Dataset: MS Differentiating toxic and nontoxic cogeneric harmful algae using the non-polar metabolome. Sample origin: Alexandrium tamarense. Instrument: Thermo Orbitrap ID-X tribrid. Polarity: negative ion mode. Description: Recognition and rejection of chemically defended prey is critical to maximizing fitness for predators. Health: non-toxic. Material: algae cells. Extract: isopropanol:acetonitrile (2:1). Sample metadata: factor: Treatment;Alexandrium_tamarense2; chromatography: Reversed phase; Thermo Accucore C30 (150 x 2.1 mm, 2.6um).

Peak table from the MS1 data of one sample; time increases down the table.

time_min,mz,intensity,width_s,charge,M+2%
5.33,705.512,6.7e5,5,1,-
5.33,1725.108,5.0e5,4,1,85
5.33,884.564,3.5e5,6,1,20
5.33,773.500,1.2e5,3,-,-
5.34,801.565,3.5e5,4,1,-
5.34,1518.061,2.7e5,3,1,-
5.34,1696.084,2.2e5,3,1,72
5.34,598.497,1.8e5,4,-,-
5.34,664.309,1.8e5,6,-,-
5.34,1517.058,1.4e5,3,-,-
5.35,1479.041,2.8e5,2,1,47
5.35,1069.666,1.9e5,4,-,-
5.35,722.503,1.4e5,3,-,-
5.35,687.614,1.3e5,3,-,-
5.36,1354.006,3.2e5,6,1,-
5.36,691.661,2.2e5,8,-,-
5.36,831.559,1.8e5,3,-,-
5.36,1010.703,1.3e5,2,-,-
5.37,694.563,7.5e5,4,1,12
5.37,775.558,4.9e5,4,1,-
5.37,905.652,4.8e5,6,1,28
5.37,605.587,2.7e5,24,1,-
5.37,781.563,2.7e5,5,-,-
5.37,1380.004,1.9e5,4,1,44
5.37,676.513,1.7e5,3,1,-
5.37,796.503,1.7e5,6,-,-
5.37,819.615,1.6e5,3,1,-
5.37,735.651,1.3e5,4,-,-
5.38,900.658,7.7e5,5,1,22
5.38,800.626,6.2e5,6,1,-
5.38,787.552,4.7e5,4,1,-
5.38,799.483,4.1e5,6,1,-
5.38,560.481,1.7e5,3,1,-
5.38,173.436,1.6e5,8,-,-
5.38,248.961,1.3e5,6,-,-
5.39,797.500,5.2e5,5,1,15
5.39,947.678,2.7e5,7,1,-
5.39,667.515,2.4e5,5,1,-
5.39,779.725,2.4e5,8,1,-
5.40,675.476,7.4e5,6,1,37
5.40,694.524,1.5e5,4,1,-
5.40,1356.011,1.3e5,7,-,-
5.40,965.673,1.2e5,15,-,-
5.40,1121.934,3.9e5,4,1,35
5.40,255.233,2.8e5,4,-,-
5.40,507.443,2.5e5,3,1,-
5.40,992.508,1.7e5,5,1,-
5.40,1059.715,1.3e5,11,1,-
5.40,996.667,1.3e5,15,-,-
5.40,580.530,1.2e5,5,-,-
5.41,1037.511,2.3e5,6,1,-
5.41,703.497,1.7e5,8,-,-
5.41,1019.662,1.4e5,10,-,-
5.42,897.662,2.5e5,8,1,-
5.42,159.975,1.7e5,11,-,-
5.42,1276.892,1.5e5,2,-,-
5.42,1013.550,1.3e5,4,1,-
5.42,693.531,1.2e5,5,-,-
5.43,1041.582,5.8e5,7,1,25
5.43,1007.865,3.8e5,4,1,-
5.43,869.561,3.4e5,6,1,26
5.43,991.506,2.1e5,6,-,-
5.43,594.510,1.2e5,3,-,-
5.44,1352.028,7.7e5,4,1,42
5.44,1636.047,6.0e5,3,1,101
5.44,367.358,4.1e5,6,1,-
5.44,791.545,2.6e5,4,1,31
5.44,691.515,2.0e5,8,-,-
5.44,995.663,1.7e5,13,-,-
5.45,1378.044,6.8e5,5,1,47
5.45,1033.881,5.2e5,5,1,26
5.45,467.284,3.7e5,5,1,-
5.45,1305.900,2.6e5,4,1,40
5.45,913.534,2.3e5,4,1,-
5.45,1608.052,2.2e5,3,1,-
5.45,743.583,1.6e5,6,-,-
5.46,701.492,6.8e5,6,1,39
5.46,1635.070,5.2e5,4,1,-
5.46,952.546,5.2e5,6,1,18
5.46,1634.067,3.0e5,5,-,-
5.47,887.626,1.5e5,5,1,-
5.47,789.625,1.3e5,13,1,-
5.47,1163.381,1.2e5,4,1,-
5.48,717.615,7.4e5,6,1,-
5.48,825.498,3.5e5,7,1,-
5.48,577.520,2.1e5,7,-,-
5.48,858.595,1.8e5,5,1,-
5.48,844.571,1.3e5,6,-,-
5.50,1273.874,2.2e5,4,1,63
5.50,707.656,2.1e5,14,1,-
5.50,954.515,1.6e5,3,-,-
5.50,1618.036,1.5e5,4,1,65
5.50,1432.037,1.2e5,6,1,-
5.51,1504.092,2.2e5,4,1,65
5.51,521.495,1.4e5,16,1,-
5.51,689.645,1.2e5,22,1,-
5.52,827.539,5.9e5,4,1,34
5.52,880.579,2.5e5,4,-,-
5.52,823.515,2.2e5,4,1,-
5.52,1406.037,2.2e5,4,1,35
